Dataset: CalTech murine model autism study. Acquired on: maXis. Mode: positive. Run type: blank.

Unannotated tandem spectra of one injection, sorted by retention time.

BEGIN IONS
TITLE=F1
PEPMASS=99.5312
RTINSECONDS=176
77.9982 22
86.0057 22
87.0034 100
88.9953 8
96.0102 25
96.9889 10
97.0293 29
END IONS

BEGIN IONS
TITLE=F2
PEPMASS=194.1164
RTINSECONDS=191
131.9565 8
133.0264 7
135.0492 9
140.0337 9
158.0496 11
169.9623 6
170.9680 10
175.1512 5
184.8841 5
194.1135 100
END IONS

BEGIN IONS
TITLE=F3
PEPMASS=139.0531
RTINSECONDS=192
79.0208 100
98.9743 10
107.0169 19
110.1506 17
116.0029 60
116.1297 15
116.1461 14
116.9847 13
120.9964 17
125.0105 45
126.9981 14
128.0149 15
129.9745 10
END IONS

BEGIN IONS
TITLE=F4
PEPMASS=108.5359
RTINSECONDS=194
79.0213 100
86.0005 87
96.0084 74
97.8959 36
END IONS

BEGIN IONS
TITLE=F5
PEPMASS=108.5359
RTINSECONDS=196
87.0051 100
88.9509 45
95.0279 53
98.8660 26
99.0156 44
END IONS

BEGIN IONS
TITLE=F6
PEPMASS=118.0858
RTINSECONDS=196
95.0080 14
118.0865 100
END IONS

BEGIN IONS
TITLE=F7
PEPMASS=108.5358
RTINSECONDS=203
83.9309 48
87.0114 42
104.0014 100
106.0079 73
END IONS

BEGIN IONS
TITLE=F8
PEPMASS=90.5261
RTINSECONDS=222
77.0088 11
79.0190 52
87.0036 50
88.0245 100
END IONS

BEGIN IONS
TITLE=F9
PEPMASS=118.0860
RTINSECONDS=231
98.9757 9
106.0010 11
108.9607 11
112.9430 11
116.0013 14
118.0845 100
END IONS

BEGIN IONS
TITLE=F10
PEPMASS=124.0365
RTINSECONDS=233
83.0604 8
90.9470 7
97.0298 17
99.0278 10
99.9487 10
100.0327 56
124.0384 100
END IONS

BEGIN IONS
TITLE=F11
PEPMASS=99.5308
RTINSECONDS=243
83.0021 47
85.9979 26
87.0029 100
90.9489 12
95.0094 27
96.0105 27
98.0049 11
END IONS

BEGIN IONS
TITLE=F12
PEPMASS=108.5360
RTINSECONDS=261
77.0002 93
95.0078 100
107.0166 77
END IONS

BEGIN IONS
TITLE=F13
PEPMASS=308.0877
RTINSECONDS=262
105.0319 7
136.9752 23
145.0186 13
154.9935 9
163.0188 9
167.0280 13
170.9531 11
180.9862 10
214.9743 10
224.9679 10
232.9944 17
234.8119 9
248.9670 36
266.9797 28
267.0545 9
285.0725 100
289.1067 10
292.0945 11
296.0433 14
303.0857 13
304.0818 8
306.1804 9
END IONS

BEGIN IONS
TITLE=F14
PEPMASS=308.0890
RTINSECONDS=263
77.0227 11
77.0409 8
95.0150 7
136.9729 12
154.9709 9
170.9522 14
172.9953 11
191.0086 7
195.0105 10
214.0648 7
223.1176 10
224.8643 9
232.9989 7
238.0224 13
266.9747 10
267.0620 7
267.9825 8
274.0794 12
274.1067 8
285.0723 100
286.0762 10
303.0807 22
END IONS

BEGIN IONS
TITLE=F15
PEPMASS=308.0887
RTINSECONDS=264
93.0667 8
97.0986 7
101.0022 8
121.0198 9
133.0635 8
154.9848 16
155.0443 10
171.0408 18
195.9070 8
215.0719 7
230.9564 14
232.9999 12
248.9650 13
266.0007 8
266.9813 25
284.9878 7
285.0706 100
292.1023 16
303.0818 30
304.0964 10
305.0817 20
308.0844 12
END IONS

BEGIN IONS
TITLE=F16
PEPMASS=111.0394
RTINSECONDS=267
79.0013 17
79.0138 10
87.0047 100
87.9667 8
88.0238 34
88.9888 13
92.9030 5
96.0121 22
99.9108 6
END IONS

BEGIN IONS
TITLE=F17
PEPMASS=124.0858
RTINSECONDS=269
98.9756 6
99.9427 7
100.0324 15
113.9625 4
114.0184 5
124.0840 100
END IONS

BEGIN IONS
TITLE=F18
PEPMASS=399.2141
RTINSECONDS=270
85.1002 9
154.9329 4
208.0929 6
228.0343 9
228.9496 6
251.1074 7
252.9339 7
254.9777 7
279.0047 4
285.9506 7
294.8474 7
319.1904 9
321.9347 3
333.9696 7
339.2227 7
365.3647 11
379.3229 5
380.2874 8
393.0354 6
397.3244 11
399.2146 100
END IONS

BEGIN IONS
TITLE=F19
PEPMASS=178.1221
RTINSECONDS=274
76.9282 6
79.0197 5
84.9596 7
91.0527 8
101.0000 23
152.9659 8
152.9875 7
158.9632 11
168.9766 7
178.1248 100
END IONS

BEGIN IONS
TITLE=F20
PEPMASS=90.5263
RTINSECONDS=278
79.0186 15
87.0031 15
87.9897 9
88.0226 100
END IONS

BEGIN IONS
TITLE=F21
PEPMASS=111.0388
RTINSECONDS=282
77.9986 21
79.0199 10
87.0046 100
88.9530 14
96.0093 80
97.0328 13
99.0133 73
105.0142 24
109.0169 8
END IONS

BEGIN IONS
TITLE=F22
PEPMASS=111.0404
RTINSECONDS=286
79.0173 12
82.0476 9
82.9970 10
87.0051 93
87.1090 13
88.0221 27
90.0587 17
90.1160 6
96.0096 100
97.0089 11
97.0282 18
97.9991 11
99.0131 36
99.9514 10
102.0371 13
108.0080 17
109.0210 12
END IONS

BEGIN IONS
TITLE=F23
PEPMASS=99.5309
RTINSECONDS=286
86.0039 30
87.0052 100
88.0087 48
96.0096 63
END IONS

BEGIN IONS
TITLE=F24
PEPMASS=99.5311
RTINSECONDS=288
86.9848 11
87.0048 100
88.0248 18
95.0082 24
96.0055 26
97.0295 22
END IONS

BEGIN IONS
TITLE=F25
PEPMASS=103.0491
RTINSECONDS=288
79.0184 72
85.0846 10
88.0231 84
89.0278 6
91.0273 10
97.0285 100
END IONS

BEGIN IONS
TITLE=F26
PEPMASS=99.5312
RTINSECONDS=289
77.9990 25
87.0044 100
95.0096 14
96.0066 31
97.8569 8
END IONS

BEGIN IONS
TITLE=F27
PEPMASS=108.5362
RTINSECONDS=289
87.0053 100
95.0080 73
96.0065 12
105.9944 32
106.8580 26
END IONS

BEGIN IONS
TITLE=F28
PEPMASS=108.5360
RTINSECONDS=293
87.0032 100
96.0096 29
END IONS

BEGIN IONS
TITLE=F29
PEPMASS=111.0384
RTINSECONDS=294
77.9991 11
87.0039 100
91.0346 4
92.8992 7
96.0090 50
97.0120 15
98.9473 17
99.0108 6
99.9477 5
100.9443 6
107.0230 7
109.0177 17
END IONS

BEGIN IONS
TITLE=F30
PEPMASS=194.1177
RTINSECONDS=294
133.0991 8
135.0399 21
136.9263 8
140.9403 9
178.1341 5
178.9908 8
190.9496 9
194.1192 100
END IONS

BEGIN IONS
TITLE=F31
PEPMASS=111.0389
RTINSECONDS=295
79.0160 10
87.0043 100
88.0206 21
96.0102 15
97.0244 21
98.0155 18
99.0167 19
100.9458 15
103.1437 15
108.0111 15
108.0403 16
END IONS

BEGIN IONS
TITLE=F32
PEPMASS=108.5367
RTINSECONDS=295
77.0132 28
86.0085 79
87.0085 100
96.0082 67
104.0275 85
END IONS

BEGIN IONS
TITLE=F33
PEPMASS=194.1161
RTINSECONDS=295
126.0610 10
135.0453 24
139.0898 7
146.9948 9
170.9597 6
170.9843 8
187.0304 11
188.9528 8
188.9742 15
194.1148 100
END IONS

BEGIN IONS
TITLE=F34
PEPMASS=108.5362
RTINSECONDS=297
77.9978 88
86.0009 100
97.0118 79
END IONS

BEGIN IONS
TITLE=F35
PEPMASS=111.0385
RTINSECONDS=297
87.0051 70
88.0235 15
96.0115 100
97.0100 19
97.0288 44
97.9915 14
99.0134 59
107.0122 13
108.0178 14
109.0270 8
END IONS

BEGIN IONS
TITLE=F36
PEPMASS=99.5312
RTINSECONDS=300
87.0043 100
95.0081 65
96.0104 27
END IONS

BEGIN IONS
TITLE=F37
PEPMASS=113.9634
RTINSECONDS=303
90.0194 22
90.9447 15
100.9419 24
108.9555 15
113.9638 100
END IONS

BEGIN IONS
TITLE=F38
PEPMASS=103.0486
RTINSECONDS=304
79.0197 38
84.9585 6
87.9606 5
88.0233 85
90.0196 6
91.0001 7
97.0283 100
100.0319 23
100.0511 9
103.0483 7
END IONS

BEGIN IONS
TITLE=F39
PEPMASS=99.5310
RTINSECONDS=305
76.9983 26
87.0049 100
88.8921 22
96.0099 22
97.0103 20
END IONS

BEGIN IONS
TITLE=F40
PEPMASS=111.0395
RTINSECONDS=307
87.0041 100
87.0506 19
88.0036 42
88.0229 19
92.0499 16
96.0067 55
97.0095 61
98.0084 40
99.0127 36
105.0137 22
106.0098 34
108.0239 34
108.8714 17
109.0157 17
END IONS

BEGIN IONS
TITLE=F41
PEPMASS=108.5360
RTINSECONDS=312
87.0075 97
92.0501 59
95.0093 100
96.0111 94
END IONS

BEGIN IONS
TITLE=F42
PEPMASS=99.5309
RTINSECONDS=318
87.0019 100
87.0568 10
87.0887 17
90.9475 41
97.0086 33
END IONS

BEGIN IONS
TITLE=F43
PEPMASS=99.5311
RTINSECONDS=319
87.0048 56
87.9993 10
96.0106 100
97.0083 47
97.0332 31
END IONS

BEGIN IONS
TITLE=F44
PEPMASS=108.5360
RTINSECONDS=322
77.9981 79
85.9968 59
87.0053 62
95.0090 69
96.0082 85
97.0102 69
99.0133 59
106.0053 100
106.9623 69
END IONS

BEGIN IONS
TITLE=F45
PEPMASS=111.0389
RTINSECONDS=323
79.0202 11
81.9610 9
87.0048 100
87.0497 4
87.0657 6
88.0220 22
95.9831 17
96.0099 72
97.0290 9
99.0133 32
99.9480 5
100.0149 11
108.0172 7
END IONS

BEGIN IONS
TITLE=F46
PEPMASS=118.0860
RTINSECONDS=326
105.5038 24
115.0034 11
118.0835 100
END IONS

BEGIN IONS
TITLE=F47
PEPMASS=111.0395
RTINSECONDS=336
77.9992 23
86.0085 10
87.0044 100
88.0051 22
88.0224 12
96.0097 51
97.0093 10
99.0051 7
99.9461 10
105.0138 8
106.0082 8
106.0204 13
107.8545 8
END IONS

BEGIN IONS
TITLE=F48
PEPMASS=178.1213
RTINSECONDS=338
91.0533 12
98.9870 14
101.0015 11
119.0488 9
137.9237 13
152.9671 5
155.9818 6
156.0206 13
160.9544 6
162.9645 12
178.1205 100
END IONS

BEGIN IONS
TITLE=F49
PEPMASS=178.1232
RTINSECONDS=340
76.9286 7
92.0600 8
101.0030 21
101.9390 8
119.0456 8
125.9853 6
132.9435 6
134.9485 8
136.0064 5
140.9968 7
150.0737 10
153.9858 4
161.1048 8
176.0815 10
178.1202 100
END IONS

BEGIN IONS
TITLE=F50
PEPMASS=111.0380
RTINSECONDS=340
78.0002 39
87.0039 100
88.0235 18
96.0099 71
97.0317 22
99.0134 87
100.0266 23
105.0136 8
106.0137 11
107.0201 9
108.0102 14
109.0210 12
111.0396 11
END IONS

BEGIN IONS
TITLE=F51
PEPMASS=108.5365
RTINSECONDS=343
86.0091 55
90.9013 34
95.9906 48
96.0091 100
98.0153 40
END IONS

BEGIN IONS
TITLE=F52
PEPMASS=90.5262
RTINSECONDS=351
79.0179 36
86.9864 7
87.0036 32
88.0239 100
END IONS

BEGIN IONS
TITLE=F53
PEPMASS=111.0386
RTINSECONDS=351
77.9986 13
78.9936 13
87.0042 100
88.0232 34
96.0095 64
98.0203 15
99.0115 14
100.0042 11
END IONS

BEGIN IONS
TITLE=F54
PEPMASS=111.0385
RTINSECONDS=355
78.0001 11
87.0034 81
88.0071 26
88.0213 22
90.0080 10
96.0095 100
99.0132 62
99.9396 6
100.9133 14
106.0159 9
107.0212 13
END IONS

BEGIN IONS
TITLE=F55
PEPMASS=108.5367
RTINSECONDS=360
86.0061 81
95.0047 72
95.0347 69
96.0055 97
104.0155 64
104.9933 100
END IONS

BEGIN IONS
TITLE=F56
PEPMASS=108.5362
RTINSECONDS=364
77.9956 81
87.0033 100
95.1039 31
95.1298 36
98.0130 67
END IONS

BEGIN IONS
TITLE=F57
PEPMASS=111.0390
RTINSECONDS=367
78.0013 16
79.0161 12
87.0035 100
88.0223 44
96.0093 67
96.1008 10
96.9051 18
97.0104 19
97.0263 14
98.1089 9
99.0131 50
105.0141 19
END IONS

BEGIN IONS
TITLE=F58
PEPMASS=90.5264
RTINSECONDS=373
76.5127 10
78.4975 9
79.0148 20
79.5200 8
87.0044 51
87.5037 13
88.0238 100
END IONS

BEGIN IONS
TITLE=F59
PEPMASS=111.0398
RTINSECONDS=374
77.9999 27
86.9116 8
87.0055 100
88.0043 32
88.0235 12
96.0097 54
97.0114 13
98.0183 12
99.0115 19
106.0202 10
109.0126 10
END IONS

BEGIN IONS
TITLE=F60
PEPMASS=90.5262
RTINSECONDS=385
79.0183 24
85.5074 5
87.0023 15
88.0227 100
88.5255 10
90.5277 7
END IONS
